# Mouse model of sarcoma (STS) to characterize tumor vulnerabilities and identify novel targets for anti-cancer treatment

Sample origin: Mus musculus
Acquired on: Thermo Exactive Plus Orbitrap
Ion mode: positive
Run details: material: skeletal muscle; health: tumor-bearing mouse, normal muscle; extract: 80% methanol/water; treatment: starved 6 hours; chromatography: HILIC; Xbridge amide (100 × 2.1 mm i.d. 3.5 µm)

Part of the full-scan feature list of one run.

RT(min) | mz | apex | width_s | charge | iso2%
1.72 | 297.243 | 1.1e5 | 10 | - | -
1.72 | 272.222 | 1.1e5 | 14 | - | -
1.72 | 319.226 | 9.3e4 | 6 | - | -
1.72 | 293.211 | 7.5e4 | 12 | - | -
1.72 | 317.210 | 7.0e4 | 5 | - | -
1.72 | 305.248 | 6.8e4 | 6 | - | -
1.72 | 165.114 | 4.9e4 | 22 | - | -
1.74 | 86.097 | 3.2e5 | 29 | - | -
1.74 | 398.242 | 3.0e5 | 9 | - | -
1.74 | 394.147 | 2.7e5 | 6 | 1 | -
1.74 | 539.278 | 2.4e5 | 6 | 1 | -
1.74 | 533.288 | 2.2e5 | 6 | - | -
1.74 | 129.055 | 2.2e5 | 9 | - | -
1.74 | 574.315 | 2.1e5 | 6 | 1 | -
1.74 | 101.060 | 1.8e5 | 7 | - | -
1.74 | 446.218 | 1.6e5 | 6 | - | -
1.74 | 104.107 | 1.5e5 | 29 | - | -
1.74 | 250.119 | 1.5e5 | 7 | - | -
1.74 | 363.290 | 1.4e5 | 13 | - | -
1.74 | 330.116 | 1.4e5 | 7 | - | -
1.74 | 155.155 | 1.3e5 | 34 | - | -
1.74 | 422.179 | 1.2e5 | 6 | - | -
1.74 | 315.196 | 1.2e5 | 6 | - | -
1.74 | 83.049 | 1.0e5 | 11 | - | -
1.74 | 814.559 | 1.0e5 | 13 | 1 | 28
1.74 | 386.197 | 8.6e4 | 5 | - | -
1.74 | 209.106 | 8.3e4 | 12 | - | -
1.74 | 388.294 | 8.3e4 | 13 | - | -
1.74 | 253.217 | 7.9e4 | 7 | - | -
1.74 | 536.245 | 7.9e4 | 5 | - | -
1.74 | 365.305 | 7.6e4 | 5 | - | -
1.74 | 559.303 | 6.4e4 | 6 | - | -
1.74 | 302.918 | 6.0e4 | 5 | - | -
1.76 | 511.304 | 4.7e5 | 5 | 1 | -
1.76 | 489.228 | 4.6e5 | 7 | 1 | -
1.76 | 384.254 | 4.2e5 | 7 | - | -
1.76 | 237.112 | 3.7e5 | 7 | - | -
1.76 | 430.202 | 3.5e5 | 7 | 1 | -
1.76 | 768.539 | 3.5e5 | 6 | 1 | -
1.76 | 298.181 | 3.5e5 | 8 | 1 | -
1.76 | 414.216 | 3.3e5 | 9 | - | -
1.76 | 506.255 | 2.8e5 | 7 | 1 | -
1.76 | 430.244 | 2.5e5 | 7 | - | -
1.76 | 512.244 | 2.4e5 | 7 | 1 | -
1.76 | 279.159 | 2.2e5 | 11 | - | -
1.76 | 375.244 | 2.1e5 | 9 | - | -
1.76 | 251.981 | 2.0e5 | 11 | - | -
1.76 | 493.293 | 1.9e5 | 7 | - | -
1.76 | 294.207 | 1.9e5 | 7 | - | -
1.76 | 313.274 | 1.9e5 | 7 | - | -
1.76 | 221.118 | 1.8e5 | 7 | - | -
1.76 | 491.278 | 1.7e5 | 6 | - | -
1.76 | 286.980 | 1.6e5 | 8 | - | -
1.76 | 790.559 | 1.6e5 | 12 | 1 | -
1.76 | 225.091 | 1.5e5 | 7 | - | -
1.76 | 359.988 | 1.5e5 | 9 | - | -
1.76 | 331.957 | 1.5e5 | 8 | - | -
1.76 | 223.064 | 1.5e5 | 7 | - | -
1.76 | 320.201 | 1.5e5 | 8 | - | -
1.76 | 324.160 | 1.4e5 | 7 | - | -
1.76 | 310.181 | 1.4e5 | 7 | - | -
1.76 | 534.287 | 1.4e5 | 5 | - | -
1.76 | 308.129 | 1.3e5 | 8 | - | -
1.76 | 628.184 | 1.2e5 | 7 | - | -
1.76 | 751.512 | 1.2e5 | 6 | - | -
1.76 | 331.249 | 1.2e5 | 8 | - | -
1.76 | 297.083 | 1.1e5 | 9 | - | -
1.76 | 311.259 | 1.1e5 | 14 | - | -
1.76 | 354.286 | 9.3e4 | 8 | - | -
1.76 | 482.230 | 8.8e4 | 8 | - | -
1.76 | 475.307 | 7.9e4 | 5 | - | -
1.76 | 119.994 | 7.9e4 | 8 | - | -
1.76 | 475.281 | 7.1e4 | 5 | - | -
1.76 | 205.087 | 7.0e4 | 14 | - | -
1.76 | 321.146 | 6.9e4 | 5 | - | -
1.76 | 429.240 | 6.9e4 | 25 | - | -
1.76 | 98.320 | 5.8e4 | 5 | - | -
1.76 | 161.096 | 5.1e4 | 8 | - | -
1.78 | 270.186 | 5.5e5 | 8 | 1 | -
1.78 | 790.380 | 3.9e5 | 6 | 1 | -
1.78 | 134.097 | 3.7e5 | 9 | - | -
1.78 | 384.244 | 3.6e5 | 12 | 1 | -
1.78 | 295.181 | 3.4e5 | 8 | - | -
1.78 | 722.501 | 2.9e5 | 8 | 1 | -
1.78 | 249.113 | 2.8e5 | 8 | - | -
1.78 | 241.174 | 2.7e5 | 7 | - | -
1.78 | 147.065 | 2.6e5 | 9 | - | -
1.78 | 328.249 | 2.4e5 | 8 | - | -
1.78 | 118.065 | 2.3e5 | 11 | - | -
1.78 | 213.091 | 2.1e5 | 14 | - | -
1.78 | 461.290 | 2.0e5 | 6 | - | -
1.78 | 304.264 | 1.9e5 | 9 | - | -
1.78 | 312.233 | 1.8e5 | 12 | - | -
1.78 | 188.123 | 1.7e5 | 8 | - | -
1.78 | 335.212 | 1.5e5 | 9 | - | -
1.78 | 135.117 | 1.5e5 | 9 | - | -
1.78 | 733.421 | 1.3e5 | 7 | 1 | -
1.78 | 98.984 | 1.3e5 | 13 | - | -
1.78 | 358.311 | 1.3e5 | 8 | - | -
1.78 | 342.243 | 1.2e5 | 8 | - | -
